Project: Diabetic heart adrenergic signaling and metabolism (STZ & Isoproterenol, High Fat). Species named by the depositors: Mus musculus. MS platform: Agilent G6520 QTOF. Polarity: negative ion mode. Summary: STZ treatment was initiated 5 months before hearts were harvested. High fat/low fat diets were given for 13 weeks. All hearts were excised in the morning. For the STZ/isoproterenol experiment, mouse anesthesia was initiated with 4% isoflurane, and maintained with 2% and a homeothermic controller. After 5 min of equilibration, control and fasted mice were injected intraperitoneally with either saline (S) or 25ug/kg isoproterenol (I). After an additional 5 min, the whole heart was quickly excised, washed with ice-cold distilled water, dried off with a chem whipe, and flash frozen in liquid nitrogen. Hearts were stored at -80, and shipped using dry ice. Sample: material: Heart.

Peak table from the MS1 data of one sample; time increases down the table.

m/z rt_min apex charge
1159.994 20.88 7.0e2 -
174.059 20.90 8.9e2 -
490.286 20.90 7.7e2 -
515.288 20.90 7.6e2 -
501.267 20.91 1.1e3 -
491.275 20.91 9.0e2 -
513.296 20.95 7.0e2 -
364.243 20.96 9.3e2 -
177.038 20.96 8.2e2 -
197.960 20.96 7.4e2 -
345.094 20.96 7.1e2 -
398.866 20.98 7.3e2 -
311.906 21.00 1.5e3 -
294.894 21.00 1.4e3 -
174.062 21.00 1.2e3 -
197.904 21.00 7.3e2 -
959.973 21.01 1.1e3 -
313.907 21.01 7.7e2 -
290.908 21.03 1.2e3 -
338.900 21.03 9.8e2 -
365.228 21.05 8.2e2 -
504.295 21.05 8.1e2 -
473.272 21.06 1.1e3 -
235.924 21.06 9.7e2 -
1040.037 21.08 7.8e2 -
177.035 21.08 6.9e2 -
515.283 21.10 9.2e2 -
473.280 21.11 1.3e3 -
208.071 21.11 7.5e2 -
364.239 21.13 8.9e2 -
380.907 21.13 7.5e2 -
346.881 21.13 7.2e2 -
233.062 21.15 1.5e3 -
314.907 21.15 1.4e3 -
488.282 21.16 1.2e3 -
416.272 21.16 1.0e3 -
517.280 21.18 9.0e2 -
274.054 21.18 7.1e2 -
515.291 21.20 8.7e2 -
476.338 21.21 9.0e2 -
216.920 21.21 7.6e2 -
432.266 21.23 9.8e2 -
253.020 21.23 7.9e2 -
504.300 21.23 7.3e2 -
138.939 21.23 7.2e2 -
477.276 21.25 1.2e3 -
330.922 21.25 1.1e3 -
488.289 21.25 1.1e3 -
530.322 21.25 8.5e2 -
273.884 21.25 8.3e2 -
691.973 21.25 7.2e2 -
462.279 21.26 1.3e3 -
138.942 21.28 9.9e2 -
368.887 21.30 7.5e2 -
189.041 21.33 9.5e2 -
450.313 21.33 8.5e2 -
491.271 21.33 8.2e2 -
958.238 21.33 7.8e2 -
444.249 21.36 7.7e2 -
475.291 21.38 7.4e2 -
412.830 21.38 7.0e2 -
488.281 21.40 8.7e2 -
938.994 21.40 8.7e2 -
365.891 21.41 1.3e3 -
270.905 21.41 1.1e3 -
177.041 21.41 1.1e3 -
476.337 21.43 8.3e2 -
312.972 21.43 7.9e2 -
350.860 21.45 1.0e3 1
444.240 21.45 7.0e2 -
581.370 21.46 1.1e3 -
318.890 21.46 9.4e2 -
290.905 21.48 1.2e3 -
435.287 21.48 1.1e3 -
459.309 21.48 8.7e2 -
314.907 21.49 1.1e3 -
488.287 21.51 9.7e2 -
475.296 21.51 7.8e2 -
505.285 21.53 7.1e2 -
297.825 21.54 7.8e2 -
278.154 21.54 7.3e2 -
477.271 21.56 8.8e2 -
157.017 21.56 7.6e2 -
215.917 21.56 7.0e2 -
195.033 21.56 6.9e2 -
211.933 21.58 9.4e2 -
444.244 21.58 7.6e2 -
1010.007 21.58 7.5e2 -
711.941 21.58 7.0e2 -
442.868 21.59 1.4e3 -
338.899 21.59 1.4e3 -
473.277 21.61 1.1e3 -
216.917 21.63 9.5e2 -
116.930 21.63 8.8e2 -
501.267 21.63 8.3e2 -
259.924 21.64 1.5e3 -
276.933 21.64 8.0e2 -
491.269 21.64 7.6e2 -
515.285 21.68 7.3e2 -
318.885 21.69 9.8e2 -
416.270 21.69 9.5e2 -
418.240 21.69 7.1e2 -
294.889 21.71 1.2e3 -
273.886 21.71 6.9e2 -
309.505 21.73 1.1e3 -
435.280 21.73 1.0e3 1
663.986 21.74 8.7e2 -
278.155 21.74 7.5e2 -
197.957 21.74 7.5e2 -
409.276 21.74 7.2e2 -
477.267 21.76 8.6e2 -
642.002 21.78 1.4e3 -
364.239 21.78 7.7e2 -
283.265 21.78 7.2e2 -
410.086 21.79 1.2e3 -
134.038 21.81 1.6e3 -
309.510 21.81 1.4e3 -
179.030 21.81 1.4e3 -
425.092 21.81 1.1e3 -
435.284 21.81 1.1e3 -
449.951 21.81 1.0e3 -
528.924 21.81 1.0e3 -
380.905 21.81 8.3e2 -
581.371 21.81 8.1e2 -
199.044 21.81 7.8e2 -
302.013 21.81 7.7e2 -
303.016 21.81 7.2e2 -
147.031 21.83 1.4e3 -
196.039 21.83 1.2e3 -
87.011 21.83 9.1e2 -
152.047 21.83 8.9e2 -
177.044 21.83 8.9e2 -
450.307 21.83 8.0e2 -
85.031 21.83 7.6e2 -
318.890 21.83 6.9e2 -
462.277 21.84 9.7e2 -
197.168 21.84 9.0e2 -
528.928 21.86 8.9e2 -
462.272 21.88 1.2e3 -
313.909 21.91 9.8e2 -
488.287 21.91 9.3e2 -
176.928 21.91 9.1e2 -
515.287 21.93 7.4e2 -
184.987 21.96 1.2e3 -
253.020 21.96 7.1e2 -
500.840 21.98 8.9e2 -
477.274 21.99 8.1e2 -
215.916 21.99 7.3e2 -
177.039 21.99 7.0e2 -
270.899 22.01 8.4e2 -
290.907 22.03 1.2e3 -
473.284 22.03 8.1e2 -
459.306 22.03 7.3e2 -
260.922 22.04 1.4e3 -
176.979 22.04 7.8e2 -
255.237 22.04 7.2e2 -
294.890 22.06 1.2e3 -
174.061 22.06 9.9e2 -
152.987 22.06 7.1e2 -
311.908 22.08 1.6e3 -
390.256 22.08 1.1e3 -
273.884 22.11 8.4e2 -
195.908 22.12 1.0e3 -
504.300 22.12 8.4e2 -
177.039 22.14 6.9e2 -
365.891 22.16 1.1e3 -
254.959 22.16 8.3e2 -
195.910 22.17 8.4e2 -
439.880 22.17 7.7e2 -
290.904 22.19 1.1e3 -
462.277 22.19 9.4e2 -
120.040 22.19 9.0e2 -
318.150 22.19 7.5e2 -
268.902 22.22 1.3e3 -
247.043 22.22 1.2e3 -
691.978 22.22 8.0e2 -
463.271 22.24 1.3e3 -
316.883 22.24 8.9e2 -
176.982 22.24 7.3e2 -
192.070 22.24 6.9e2 -
444.245 22.24 6.8e2 -
418.240 22.26 7.5e2 -
456.832 22.26 7.3e2 -
501.262 22.26 7.0e2 -
441.874 22.27 7.0e2 -
273.884 22.29 8.1e2 -
176.046 22.31 1.5e3 -
473.279 22.31 9.2e2 -
253.020 22.31 6.9e2 -
380.903 22.32 7.8e2 -
316.889 22.32 6.9e2 -
137.937 22.34 1.1e3 -
504.302 22.34 6.9e2 -
176.913 22.36 1.1e3 -
450.311 22.36 8.2e2 -
290.903 22.37 9.4e2 -
325.024 22.37 8.3e2 -
338.898 22.39 1.5e3 -
325.019 22.39 8.6e2 -
216.915 22.39 8.1e2 -
